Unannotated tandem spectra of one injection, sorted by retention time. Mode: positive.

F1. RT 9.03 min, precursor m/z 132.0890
86.0835   100; 132.0890   29; 86.0648   13; 121.9536   9; 115.9513   7; 110.9018   5; 90.0401   5

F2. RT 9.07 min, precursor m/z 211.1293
211.1304   100; 154.0610   34; 183.1317   33; 105.0227   19; 114.0807   14; 170.1780   14; 171.1035   13; 164.0651   12; 129.0921   10; 125.0616   9; 127.0691   5

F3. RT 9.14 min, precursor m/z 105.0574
105.0579   100; 79.0419   29; 103.0402   14; 77.0278   5

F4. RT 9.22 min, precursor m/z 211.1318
211.1341   100; 86.0844   23; 98.0471   12; 138.1160   7; 135.1219   6; 154.0668   6; 110.0146   5; 114.0802   5; 184.1186   4; 98.0183   3

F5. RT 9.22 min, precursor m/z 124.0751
124.0751   100; 106.0667   10

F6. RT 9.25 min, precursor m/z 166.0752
120.0701   100; 124.0753   22; 121.0714   18; 107.0373   6; 127.0720   5; 123.0076   5; 83.0491   5; 121.0534   5; 139.0816   4

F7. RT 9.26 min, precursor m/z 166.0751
120.0705   100; 124.0766   20; 121.0691   18; 131.0385   7; 103.0452   5; 93.0559   4

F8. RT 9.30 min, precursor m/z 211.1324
211.1305   100; 164.0630   16; 121.0898   14; 91.0430   12; 152.0509   12; 155.1421   12; 135.1043   11; 168.1188   11; 86.0936   10; 183.1243   10; 194.0935   9

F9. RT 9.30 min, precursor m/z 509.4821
254.2327   100; 282.2658   83; 271.2608   69; 509.4838   64; 299.2906   28; 253.2532   27; 283.2719   26; 281.2836   26; 300.2930   21; 255.2408   16; 310.2934   10; 272.2507   8; 299.3258   7; 90.9680   6; 281.3196   6; 227.2023   5; 491.4845   5; 507.2850   5; 80.9390   5; 85.0939   5; 253.2886   5; 255.2080   5; 166.0702   5; 284.2804   4; 226.2012   4

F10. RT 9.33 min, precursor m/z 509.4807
282.2645   100; 254.2343   89; 271.2668   48; 299.2902   42; 509.4799   35; 255.2319   22; 281.2823   22; 283.2661   16; 339.1380   16; 253.2576   16; 282.8055   10; 273.2714   10; 382.9586   10; 309.3212   9; 226.2014   9; 397.0101   9; 349.0137   8; 271.1214   8; 378.2737   8; 191.0967   7; 397.1242   7; 451.4140   7; 243.8348   7; 444.1188   7; 491.4727   7; 282.2276   7; 310.3235   6; 197.1104   6; 282.1038   6; 507.2200   5; 507.3049   5; 283.7792   5

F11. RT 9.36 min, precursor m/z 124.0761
124.0758   100; 123.9528   16; 124.0354   4; 123.0816   2

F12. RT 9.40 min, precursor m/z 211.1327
211.1328   100; 109.0947   11; 135.0887   10; 86.0859   9; 135.1089   8; 138.1199   8; 126.0492   7; 193.0651   6; 183.1361   5; 168.1616   4

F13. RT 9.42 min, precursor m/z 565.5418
282.2658   100; 310.2978   89; 565.5458   83; 327.3250   54; 299.2923   40; 281.2835   34; 309.3127   18; 283.2709   17; 311.2998   17; 300.2890   8; 328.3233   8; 547.5505   7; 282.1946   5; 563.3470   4; 210.8528   4

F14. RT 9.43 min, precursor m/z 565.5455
565.5458   100; 282.2679   88; 310.2991   74; 299.2932   50; 309.3152   35; 327.3250   34; 281.2855   29; 311.2998   20; 328.3257   13; 283.2727   13; 547.5316   9; 300.2995   7; 563.3075   5; 562.3549   4

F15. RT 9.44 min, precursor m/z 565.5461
565.5469   100; 282.2675   76; 310.2977   76; 299.2937   51; 327.3246   38; 281.2833   30; 309.3142   22; 283.2724   19; 311.3032   11; 300.2989   10; 328.3268   10; 547.5338   3; 301.3006   3; 312.3008   3

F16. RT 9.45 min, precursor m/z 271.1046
271.1035   100; 114.0784   21; 256.2521   17; 114.0350   14; 127.0781   13; 97.0936   12; 156.1724   11; 81.0686   11; 145.0668   9; 215.1284   8; 269.2682   7; 259.2190   5

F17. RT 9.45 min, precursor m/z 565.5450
565.5474   100; 282.2671   92; 310.2991   84; 299.2955   47; 327.3249   40; 309.3134   22; 281.2826   22; 311.3015   20; 283.2726   16; 328.3286   7; 300.2965   6

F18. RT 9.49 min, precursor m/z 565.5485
282.2693   100; 310.2996   96; 565.5474   63; 299.2946   44; 327.3250   33; 309.3168   22; 281.2843   21; 311.3023   20; 283.2710   16; 328.3298   7; 300.2969   7

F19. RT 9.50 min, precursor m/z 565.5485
310.2990   100; 282.2686   98; 565.5480   67; 299.2958   38; 327.3258   37; 309.3150   22; 281.2841   22; 283.2717   17; 311.3041   16; 328.3245   7

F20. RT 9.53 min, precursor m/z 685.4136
685.4153   100; 665.4191   1

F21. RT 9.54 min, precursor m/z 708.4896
663.4351   100; 495.2491   86; 664.4362   57; 439.1884   48; 327.0677   44; 551.3154   35; 383.1253   33; 607.3801   32; 251.0373   30; 496.2555   23; 708.4894   18; 440.1976   16; 328.0637   11; 665.4324   11; 552.3187   10; 147.1111   9; 384.1339   9; 608.3666   9; 363.1598   7; 666.4523   5; 133.0922   5; 118.0636   4; 687.4717   4; 307.0974   4; 498.2533   4

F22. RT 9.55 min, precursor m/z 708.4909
663.4324   100; 495.2501   82; 664.4359   66; 327.0669   35; 439.1932   32; 607.3686   27; 383.1274   22; 496.2509   21; 551.3079   15; 251.0400   14; 708.4833   11; 608.3765   11; 440.1953   6; 328.0673   6; 552.3173   5; 384.1347   5; 497.2469   5; 609.3846   5

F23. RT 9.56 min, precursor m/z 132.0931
86.0868   100; 132.0936   36; 121.9027   20; 121.9560   17; 107.0013   8; 87.0906   7; 87.9922   5

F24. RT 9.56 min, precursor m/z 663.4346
607.3733   100; 439.1899   97; 495.2497   85; 663.4330   80; 383.1294   58; 327.0685   53; 551.3146   50; 608.3771   39; 496.2512   31; 251.0399   15; 440.1896   15; 384.1399   8; 441.1974   7; 307.0992   6; 497.2492   5; 552.3220   5; 661.4335   5; 363.1595   4; 551.2523   4; 495.1901   4; 647.7926   4

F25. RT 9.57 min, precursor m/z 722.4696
685.4158   100; 663.4344   59; 495.2486   41; 439.1894   31; 327.0692   26; 664.4376   25; 686.4208   24; 496.2581   19; 607.3755   15; 551.3083   14; 383.1273   13; 440.1927   9; 251.0374   9; 608.3787   8; 552.3207   7; 665.4395   6; 685.4835   5; 664.3810   4

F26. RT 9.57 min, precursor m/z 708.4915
663.4365   100; 664.4393   64; 495.2551   56; 551.3108   43; 708.4885   31; 607.3775   28; 439.1931   27; 496.2572   27; 665.4243   27; 552.3097   25; 327.0646   24; 608.3665   24; 383.1291   12; 440.1835   10; 537.4824   10; 327.0998   9; 159.0026   8; 551.3931   8; 705.4476   8; 706.4397   8; 161.1239   7; 328.0591   7; 551.9751   7; 665.9543   7; 497.2441   6; 471.2655   6; 441.1968   6; 363.1498   6; 140.8950   5; 353.6727   5; 147.1062   5; 438.3098   5; 307.1024   5; 439.3110   5; 440.4629   4; 441.2798   4

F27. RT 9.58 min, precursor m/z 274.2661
274.2654   100; 106.0789   10; 251.0139   7; 205.0999   6; 230.0315   6; 255.1239   4

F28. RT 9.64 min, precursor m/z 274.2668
274.2649   100; 86.0427   8; 233.8546   8; 107.0799   6; 231.2428   6; 256.2498   5

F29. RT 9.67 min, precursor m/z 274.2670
274.2650   100; 272.7470   7; 88.0640   6; 97.0555   5; 106.0785   5; 190.8672   5; 256.2595   4

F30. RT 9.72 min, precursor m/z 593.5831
310.3020   100; 593.5862   75; 327.3308   58; 309.3193   30; 311.3070   28; 328.3293   15; 312.3085   5; 355.3627   4; 282.2733   4

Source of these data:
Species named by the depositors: Homo sapiens
Mass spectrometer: maXis
Strain: Staphylococcus epidermidis NIHLM023
Material: culture supernatant
Setting: aerobic
Medium: tryptic soy broth
Extract: SPE, 100% methanol elution
Method: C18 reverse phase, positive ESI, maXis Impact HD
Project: HMP cultures full set
